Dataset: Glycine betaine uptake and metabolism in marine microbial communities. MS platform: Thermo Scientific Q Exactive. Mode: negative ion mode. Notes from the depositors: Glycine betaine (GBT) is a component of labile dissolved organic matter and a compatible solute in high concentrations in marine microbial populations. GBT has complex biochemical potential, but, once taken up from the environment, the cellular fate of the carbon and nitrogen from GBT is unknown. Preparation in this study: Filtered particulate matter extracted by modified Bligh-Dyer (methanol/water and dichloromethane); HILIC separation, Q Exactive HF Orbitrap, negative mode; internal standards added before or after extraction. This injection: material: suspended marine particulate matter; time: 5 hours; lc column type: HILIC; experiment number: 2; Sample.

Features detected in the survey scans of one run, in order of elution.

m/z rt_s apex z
96.935 852 2.6e5 -
61.027 852 2.6e5 -
61.027 853 3.6e5 -
95.024 853 3.2e5 -
98.966 853 2.7e5 -
218.894 854 3.7e5 -
60.957 854 3.5e5 -
121.051 855 4.4e5 -
120.056 855 3.9e5 -
66.009 856 5.5e5 -
131.035 856 5.3e5 -
159.067 856 3.5e5 -
90.009 856 3.4e5 -
133.051 856 3.1e5 -
130.040 856 2.7e5 -
93.008 856 2.4e5 -
174.937 856 2.2e5 -
215.074 856 2.0e5 -
412.832 856 1.9e5 -
210.059 856 1.6e5 -
118.040 857 4.2e5 -
137.940 857 3.1e5 -
73.028 857 2.4e5 -
227.986 858 3.2e5 -
95.951 858 2.2e5 -
88.003 858 2.2e5 -
61.036 861 3.9e5 -
74.023 861 2.8e5 -
61.017 862 3.4e5 -
60.967 862 2.5e5 -
434.814 864 3.1e5 -
107.024 865 5.3e5 -
111.055 865 4.5e5 -
147.067 865 3.6e5 -
108.019 865 3.5e5 -
162.067 865 2.6e5 -
138.066 865 2.4e5 -
125.035 865 2.3e5 -
119.024 865 1.9e5 -
144.056 865 1.7e5 -
